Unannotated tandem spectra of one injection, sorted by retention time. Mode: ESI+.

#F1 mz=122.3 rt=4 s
No.,ProductMz,norm. int. [%]
1,78.9,3
2,100.9,5
3,101.9,100
4,104.9,3
5,110.1,16
6,110.8,16

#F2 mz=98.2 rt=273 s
No.,ProductMz,norm. int. [%]
1,88.8,19
2,89.4,83
3,98.2,100

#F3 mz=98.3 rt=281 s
No.,ProductMz,norm. int. [%]
1,89.3,93
2,98.4,100

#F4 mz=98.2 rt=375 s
No.,ProductMz,norm. int. [%]
1,88.8,14
2,89.4,86
3,98.3,100

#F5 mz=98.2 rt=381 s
No.,ProductMz,norm. int. [%]
1,88.8,18
2,89.4,100
3,98.4,91

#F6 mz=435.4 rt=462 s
No.,ProductMz,norm. int. [%]
1,209.2,19
2,210.1,14
3,226.2,50
4,227.2,4
5,228.1,3
6,335.6,9
7,336.3,100
8,337.4,10
9,417.4,34
10,418.5,5

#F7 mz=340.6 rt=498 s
No.,ProductMz,norm. int. [%]
1,209.1,10
2,210.1,32
3,211.1,3
4,227.2,21
5,228.2,9
6,276.9,100
7,277.8,3
8,331.5,90
9,332.4,4

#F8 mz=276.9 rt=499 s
No.,ProductMz,norm. int. [%]
1,210.1,53
2,211.1,9
3,227.2,100

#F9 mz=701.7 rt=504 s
No.,ProductMz,norm. int. [%]
1,457.5,1
2,458.5,1
3,493.4,1
4,591.6,2
5,592.6,1
6,657.7,2
7,658.7,1
8,683.7,11
9,684.7,9
10,701.7,100

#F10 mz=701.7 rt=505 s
No.,ProductMz,norm. int. [%]
1,457.5,1
2,493.5,1
3,591.6,1
4,657.7,2
5,658.7,1
6,683.6,11
7,684.6,6
8,701.7,100

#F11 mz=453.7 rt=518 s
No.,ProductMz,norm. int. [%]
1,210.1,6
2,227.1,3
3,337.2,6
4,340.4,10
5,390.1,23
6,435.6,3
7,444.6,100
8,445.5,8

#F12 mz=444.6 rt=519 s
No.,ProductMz,norm. int. [%]
1,210.0,15
2,226.2,11
3,331.2,12
4,332.0,12
5,336.4,17
6,337.3,10
7,381.2,20
8,395.0,34
9,435.6,100
10,436.5,11

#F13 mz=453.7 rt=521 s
No.,ProductMz,norm. int. [%]
1,210.2,6
2,337.3,7
3,340.4,10
4,381.0,3
5,390.0,21
6,435.6,5
7,444.6,100
8,445.5,7

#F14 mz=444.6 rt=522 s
No.,ProductMz,norm. int. [%]
1,210.1,22
2,226.2,18
3,331.2,18
4,331.9,17
5,336.2,20
6,337.3,12
7,381.0,30
8,395.0,58
9,435.4,100
10,436.1,58

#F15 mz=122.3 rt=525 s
No.,ProductMz,norm. int. [%]
1,80.7,4
2,101.9,100
3,104.9,4
4,110.2,11
5,110.8,14

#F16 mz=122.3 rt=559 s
No.,ProductMz,norm. int. [%]
1,78.9,3
2,80.8,5
3,101.9,100
4,104.9,3
5,110.1,11
6,110.8,13

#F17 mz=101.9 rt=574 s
No.,ProductMz,norm. int. [%]
1,81.4,83
2,90.3,100
3,99.2,10

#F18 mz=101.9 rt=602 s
No.,ProductMz,norm. int. [%]
1,81.4,77
2,90.3,100
3,99.1,10
4,102.0,3

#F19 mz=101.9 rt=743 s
No.,ProductMz,norm. int. [%]
1,81.4,86
2,90.3,100
3,99.2,12

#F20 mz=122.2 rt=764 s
No.,ProductMz,norm. int. [%]
1,78.9,4
2,80.8,12
3,101.9,100
4,104.9,8
5,110.1,10
6,110.7,20

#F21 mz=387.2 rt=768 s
No.,ProductMz,norm. int. [%]
1,118.9,18
2,127.0,26
3,137.0,8
4,145.0,8
5,233.1,13
6,245.1,10
7,263.1,48
8,265.2,28
9,281.1,100
10,369.3,29

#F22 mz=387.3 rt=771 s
No.,ProductMz,norm. int. [%]
1,118.9,17
2,127.0,22
3,137.0,5
4,144.9,9
5,233.1,13
6,245.1,13
7,263.1,44
8,265.2,26
9,281.1,100
10,369.3,30

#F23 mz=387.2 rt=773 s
No.,ProductMz,norm. int. [%]
1,118.9,15
2,126.9,32
3,136.9,6
4,144.9,6
5,233.0,19
6,245.1,17
7,263.1,52
8,265.2,24
9,281.1,100
10,369.3,41

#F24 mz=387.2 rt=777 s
No.,ProductMz,norm. int. [%]
1,119.0,20
2,126.9,30
3,137.0,18
4,145.0,13
5,233.0,23
6,245.1,16
7,263.2,65
8,265.2,53
9,281.1,100
10,369.3,37

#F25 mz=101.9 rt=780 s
No.,ProductMz,norm. int. [%]
1,81.3,92
2,90.3,100
3,99.2,10
4,101.8,3

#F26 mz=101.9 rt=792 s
No.,ProductMz,norm. int. [%]
1,81.3,80
2,90.3,100
3,99.1,10

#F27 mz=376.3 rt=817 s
No.,ProductMz,norm. int. [%]
1,209.1,20
2,210.1,3
3,275.2,5
4,292.4,14
5,293.2,75
6,302.2,100
7,358.3,26

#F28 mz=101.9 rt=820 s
No.,ProductMz,norm. int. [%]
1,81.4,93
2,90.3,100
3,99.2,11

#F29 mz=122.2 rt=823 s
No.,ProductMz,norm. int. [%]
1,78.9,6
2,80.7,13
3,101.8,100
4,104.8,6
5,110.5,27

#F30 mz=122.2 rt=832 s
No.,ProductMz,norm. int. [%]
1,78.8,7
2,80.9,12
3,100.9,4
4,101.9,100
5,104.8,10
6,110.1,10
7,110.8,21

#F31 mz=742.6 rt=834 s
No.,ProductMz,norm. int. [%]
1,449.3,14
2,461.5,6
3,639.5,14
4,657.5,79
5,675.5,100
6,689.5,4

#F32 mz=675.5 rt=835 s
No.,ProductMz,norm. int. [%]
1,265.2,4
2,405.4,4
3,449.4,9
4,461.4,8
5,515.5,8
6,621.6,12
7,639.6,27
8,657.6,100

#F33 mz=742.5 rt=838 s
No.,ProductMz,norm. int. [%]
1,449.4,17
2,461.4,6
3,639.5,11
4,657.6,77
5,675.5,100
6,707.3,3

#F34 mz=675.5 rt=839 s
No.,ProductMz,norm. int. [%]
1,265.2,6
2,405.3,5
3,449.4,8
4,461.5,8
5,515.4,7
6,621.6,14
7,639.6,27
8,657.6,100

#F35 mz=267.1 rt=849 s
No.,ProductMz,norm. int. [%]
1,94.9,4
2,112.9,17
3,118.9,100
4,130.9,21
5,136.9,15
6,191.1,3
7,249.2,84

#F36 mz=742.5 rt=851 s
No.,ProductMz,norm. int. [%]
1,449.4,17
2,461.4,6
3,621.6,3
4,639.5,12
5,657.6,76
6,675.5,100

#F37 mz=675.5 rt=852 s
No.,ProductMz,norm. int. [%]
1,265.1,4
2,405.4,5
3,449.4,10
4,461.4,7
5,515.5,8
6,621.5,9
7,639.6,29
8,657.5,100

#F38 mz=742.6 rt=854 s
No.,ProductMz,norm. int. [%]
1,449.3,17
2,461.5,5
3,639.5,12
4,657.5,79
5,675.6,100
6,689.5,3

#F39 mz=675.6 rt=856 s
No.,ProductMz,norm. int. [%]
1,265.2,4
2,405.4,6
3,449.3,13
4,461.4,8
5,515.4,7
6,621.5,15
7,639.6,31
8,657.5,100

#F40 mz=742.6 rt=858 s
No.,ProductMz,norm. int. [%]
1,449.3,16
2,461.5,6
3,639.6,12
4,657.5,78
5,675.5,100
6,689.5,3
7,707.3,3

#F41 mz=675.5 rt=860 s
No.,ProductMz,norm. int. [%]
1,265.3,4
2,405.3,4
3,449.3,10
4,461.5,9
5,515.3,8
6,621.6,14
7,639.6,25
8,657.6,100

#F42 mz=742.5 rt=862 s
No.,ProductMz,norm. int. [%]
1,449.4,16
2,461.4,6
3,639.5,11
4,657.6,78
5,675.5,100
6,689.6,3

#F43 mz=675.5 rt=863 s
No.,ProductMz,norm. int. [%]
1,265.3,4
2,405.4,5
3,449.3,10
4,461.4,8
5,515.5,7
6,603.7,4
7,621.6,9
8,639.6,29
9,657.6,100

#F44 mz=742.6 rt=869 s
No.,ProductMz,norm. int. [%]
1,449.4,14
2,461.4,6
3,639.5,11
4,657.5,74
5,675.5,100
6,689.5,3
7,707.4,3

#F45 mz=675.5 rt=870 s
No.,ProductMz,norm. int. [%]
1,265.2,5
2,405.3,4
3,449.3,9
4,461.3,6
5,515.4,6
6,603.7,4
7,621.6,12
8,639.6,27
9,657.5,100

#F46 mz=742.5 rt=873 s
No.,ProductMz,norm. int. [%]
1,449.4,15
2,461.5,5
3,639.5,11
4,657.5,77
5,675.5,100
6,689.4,3

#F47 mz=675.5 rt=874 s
No.,ProductMz,norm. int. [%]
1,265.2,6
2,405.3,6
3,449.4,12
4,461.5,7
5,515.4,7
6,621.6,15
7,639.6,33
8,657.5,100

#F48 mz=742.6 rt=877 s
No.,ProductMz,norm. int. [%]
1,449.4,15
2,461.4,5
3,639.6,10
4,657.5,70
5,675.6,100
6,689.5,5
7,707.3,4

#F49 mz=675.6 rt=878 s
No.,ProductMz,norm. int. [%]
1,265.1,5
2,405.3,4
3,449.3,8
4,461.4,8
5,515.3,9
6,603.5,4
7,621.6,10
8,639.5,27
9,657.6,100

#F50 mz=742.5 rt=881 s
No.,ProductMz,norm. int. [%]
1,449.4,15
2,461.4,5
3,639.5,11
4,657.5,75
5,675.5,100
6,689.5,4

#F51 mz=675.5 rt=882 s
No.,ProductMz,norm. int. [%]
1,265.3,6
2,387.5,3
3,405.3,3
4,449.4,12
5,461.4,8
6,515.3,5
7,603.6,4
8,621.6,13
9,639.5,33
10,657.5,100

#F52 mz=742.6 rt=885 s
No.,ProductMz,norm. int. [%]
1,449.4,14
2,461.5,5
3,639.5,11
4,657.5,73
5,675.5,100
6,689.5,4

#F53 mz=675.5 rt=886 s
No.,ProductMz,norm. int. [%]
1,265.2,5
2,405.4,7
3,449.3,11
4,461.4,9
5,515.5,6
6,603.6,3
7,621.6,13
8,639.5,31
9,657.6,100

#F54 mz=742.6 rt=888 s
No.,ProductMz,norm. int. [%]
1,449.4,16
2,461.4,5
3,639.6,11
4,657.5,78
5,675.5,100
6,689.5,3

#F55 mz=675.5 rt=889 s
No.,ProductMz,norm. int. [%]
1,265.3,5
2,405.4,3
3,449.4,14
4,461.4,6
5,515.4,7
6,603.6,4
7,621.5,12
8,639.6,35
9,657.5,100

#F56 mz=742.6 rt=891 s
No.,ProductMz,norm. int. [%]
1,449.4,14
2,461.4,5
3,639.5,11
4,657.5,75
5,675.5,100
6,689.4,4

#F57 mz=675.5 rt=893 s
No.,ProductMz,norm. int. [%]
1,265.2,4
2,449.4,12
3,461.4,8
4,513.4,3
5,515.5,7
6,621.6,12
7,639.6,33
8,657.5,100

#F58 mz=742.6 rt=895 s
No.,ProductMz,norm. int. [%]
1,449.4,13
2,461.4,5
3,639.5,14
4,657.5,73
5,675.6,100
6,689.5,3

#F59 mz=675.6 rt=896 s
No.,ProductMz,norm. int. [%]
1,265.3,6
2,405.3,4
3,449.4,11
4,461.4,7
5,515.5,8
6,621.6,11
7,639.6,30
8,657.5,100

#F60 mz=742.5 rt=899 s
No.,ProductMz,norm. int. [%]
1,449.4,14
2,461.4,6
3,639.5,12
4,657.5,74
5,675.5,100
6,689.5,3
7,707.3,3

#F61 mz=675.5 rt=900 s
No.,ProductMz,norm. int. [%]
1,265.3,4
2,405.4,4
3,449.4,9
4,461.4,6
5,515.4,8
6,621.6,11
7,639.6,25
8,657.5,100

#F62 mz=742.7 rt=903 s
No.,ProductMz,norm. int. [%]
1,449.3,13
2,461.4,5
3,639.5,11
4,657.5,71
5,675.5,100
6,689.4,4

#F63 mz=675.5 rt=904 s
No.,ProductMz,norm. int. [%]
1,265.2,7
2,405.3,3
3,449.4,11
4,461.4,9
5,497.5,3
6,515.5,9
7,603.6,4
8,621.6,10
9,639.5,32
10,657.5,100

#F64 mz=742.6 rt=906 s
No.,ProductMz,norm. int. [%]
1,449.4,14
2,461.4,4
3,639.5,11
4,657.5,75
5,675.5,100
6,689.5,4

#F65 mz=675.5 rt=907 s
No.,ProductMz,norm. int. [%]
1,265.2,5
2,405.3,3
3,449.4,11
4,461.4,10
5,515.6,6
6,603.6,5
7,621.5,10
8,639.5,32
9,657.6,100

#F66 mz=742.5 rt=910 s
No.,ProductMz,norm. int. [%]
1,449.4,12
2,461.4,4
3,639.6,10
4,657.5,70
5,675.5,100
6,689.5,4

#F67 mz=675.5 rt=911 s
No.,ProductMz,norm. int. [%]
1,265.3,7
2,405.4,5
3,449.4,13
4,461.4,8
5,515.4,8
6,603.6,3
7,621.6,13
8,639.5,33
9,657.5,100

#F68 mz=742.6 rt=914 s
No.,ProductMz,norm. int. [%]
1,449.3,14
2,461.4,3
3,639.5,11
4,657.5,66
5,675.5,100
6,689.4,4

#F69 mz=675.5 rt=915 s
No.,ProductMz,norm. int. [%]
1,265.1,5
2,405.3,4
3,431.5,3
4,449.4,11
5,461.5,7
6,515.4,7
7,603.5,4
8,621.6,11
9,639.5,30
10,657.5,100

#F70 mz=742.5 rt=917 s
No.,ProductMz,norm. int. [%]
1,449.4,12
2,461.5,4
3,639.6,10
4,657.5,71
5,675.5,100
6,689.5,4
7,707.5,3

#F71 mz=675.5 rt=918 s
No.,ProductMz,norm. int. [%]
1,265.2,5
2,449.4,14
3,461.5,7
4,515.5,7
5,603.5,4
6,621.6,13
7,639.5,28
8,657.6,100

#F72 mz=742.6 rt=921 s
No.,ProductMz,norm. int. [%]
1,449.4,13
2,461.4,5
3,639.5,10
4,657.5,67
5,675.5,100
6,707.4,3

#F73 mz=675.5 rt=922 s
No.,ProductMz,norm. int. [%]
1,265.2,5
2,405.3,4
3,449.4,11
4,461.4,6
5,497.5,3
6,515.4,8
7,621.6,13
8,639.6,33
9,657.6,100

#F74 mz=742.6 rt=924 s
No.,ProductMz,norm. int. [%]
1,449.4,14
2,461.5,5
3,639.5,11
4,657.5,75
5,675.5,100
6,689.4,4
7,707.4,3

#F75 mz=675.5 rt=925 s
No.,ProductMz,norm. int. [%]
1,265.3,6
2,405.4,4
3,449.4,11
4,461.4,8
5,515.5,5
6,603.5,4
7,621.6,10
8,639.5,27
9,657.5,100

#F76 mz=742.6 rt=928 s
No.,ProductMz,norm. int. [%]
1,449.3,14
2,461.4,5
3,639.5,11
4,657.5,76
5,675.5,100
6,689.5,4

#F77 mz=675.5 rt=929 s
No.,ProductMz,norm. int. [%]
1,265.2,5
2,405.4,6
3,449.4,13
4,461.5,9
5,497.5,3
6,515.5,6
7,621.6,13
8,639.5,33
9,657.6,100

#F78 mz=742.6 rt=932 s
No.,ProductMz,norm. int. [%]
1,449.4,15
2,461.4,6
3,639.5,13
4,657.5,73
5,675.5,100
6,689.5,3

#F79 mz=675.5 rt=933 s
No.,ProductMz,norm. int. [%]
1,265.2,5
2,405.4,5
3,449.3,13
4,461.5,8
5,515.4,6
6,621.5,9
7,639.5,27
8,657.6,100

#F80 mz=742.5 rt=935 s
No.,ProductMz,norm. int. [%]
1,449.4,16
2,461.4,5
3,639.5,12
4,657.5,78
5,675.5,100
6,689.6,4

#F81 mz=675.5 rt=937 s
No.,ProductMz,norm. int. [%]
1,265.2,6
2,405.2,4
3,449.5,11
4,461.5,11
5,515.4,6
6,621.6,12
7,639.5,31
8,657.5,100

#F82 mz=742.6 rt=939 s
No.,ProductMz,norm. int. [%]
1,449.4,16
2,461.4,6
3,639.7,12
4,657.5,73
5,675.5,100

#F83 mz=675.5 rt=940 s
No.,ProductMz,norm. int. [%]
1,265.2,4
2,405.4,7
3,449.4,12
4,461.4,8
5,497.4,3
6,515.5,7
7,621.6,9
8,639.5,25
9,657.5,100

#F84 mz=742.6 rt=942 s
No.,ProductMz,norm. int. [%]
1,449.3,15
2,461.4,5
3,639.6,11
4,657.5,72
5,675.5,100
6,689.4,4

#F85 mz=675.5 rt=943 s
No.,ProductMz,norm. int. [%]
1,265.2,4
2,405.3,5
3,449.3,13
4,461.3,8
5,515.5,8
6,621.5,12
7,639.5,28
8,657.5,100

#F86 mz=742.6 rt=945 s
No.,ProductMz,norm. int. [%]
1,449.4,15
2,461.5,4
3,639.5,11
4,657.5,73
5,675.5,100
6,689.4,3
7,707.4,3

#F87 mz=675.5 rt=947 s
No.,ProductMz,norm. int. [%]
1,265.2,5
2,405.4,5
3,449.4,10
4,461.4,10
5,513.5,3
6,515.4,6
7,603.6,5
8,621.6,12
9,639.6,32
10,657.5,100

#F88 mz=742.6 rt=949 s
No.,ProductMz,norm. int. [%]
1,449.3,14
2,461.4,5
3,639.5,12
4,657.5,76
5,675.5,100
6,689.4,4

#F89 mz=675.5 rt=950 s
No.,ProductMz,norm. int. [%]
1,265.2,3
2,405.4,3
3,449.4,11
4,461.4,8
5,515.5,7
6,603.6,4
7,621.6,10
8,639.6,28
9,657.5,100

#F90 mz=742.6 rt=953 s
No.,ProductMz,norm. int. [%]
1,449.3,15
2,461.4,5
3,639.6,12
4,657.5,83
5,675.5,100
6,689.4,3

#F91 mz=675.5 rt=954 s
No.,ProductMz,norm. int. [%]
1,265.2,4
2,405.3,5
3,449.5,10
4,461.4,9
5,515.3,8
6,621.6,11
7,639.6,32
8,657.6,100

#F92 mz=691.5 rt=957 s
No.,ProductMz,norm. int. [%]
1,221.1,12
2,233.2,25
3,277.3,100
4,305.3,11
5,309.1,15
6,321.2,35
7,353.3,17
8,579.4,47
9,603.5,17
10,647.5,32

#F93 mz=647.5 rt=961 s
No.,ProductMz,norm. int. [%]
1,221.2,14
2,233.3,18
3,265.2,12
4,277.3,100
5,299.2,13
6,321.3,39
7,515.5,12
8,535.4,50
9,559.4,24
10,603.4,22

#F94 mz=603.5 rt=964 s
No.,ProductMz,norm. int. [%]
1,209.1,18
2,221.1,16
3,233.2,24
4,277.2,100
5,299.2,17
6,321.3,65
7,403.3,14
8,491.3,88
9,515.5,24
10,559.5,30

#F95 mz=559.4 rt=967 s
No.,ProductMz,norm. int. [%]
1,177.1,9
2,233.2,11
3,235.1,17
4,255.2,11
5,277.2,100
6,321.2,24
7,359.3,18
8,447.2,99
9,471.5,17
10,515.5,16

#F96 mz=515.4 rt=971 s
No.,ProductMz,norm. int. [%]
1,177.1,6
2,209.1,10
3,233.1,10
4,277.3,27
5,303.3,5
6,315.2,12
7,321.2,28
8,359.3,4
9,403.3,100
10,471.4,6

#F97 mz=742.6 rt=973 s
No.,ProductMz,norm. int. [%]
1,449.4,12
2,461.4,5
3,639.6,10
4,657.5,66
5,675.5,100

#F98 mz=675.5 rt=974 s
No.,ProductMz,norm. int. [%]
1,265.1,4
2,405.3,4
3,449.3,13
4,461.4,7
5,515.5,7
6,621.6,10
7,639.6,29
8,657.5,100

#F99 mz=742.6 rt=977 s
No.,ProductMz,norm. int. [%]
1,449.4,14
2,461.4,6
3,639.6,12
4,657.5,75
5,675.5,100
6,689.5,4

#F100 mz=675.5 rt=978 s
No.,ProductMz,norm. int. [%]
1,265.3,5
2,405.4,4
3,449.5,9
4,461.3,9
5,515.5,8
6,603.5,3
7,621.5,11
8,639.5,29
9,657.5,100

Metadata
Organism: Celastrus orbiculatus
Instrument: Thermo LTQ
Project: 20200424 Celastrace orbiculatus CBNU
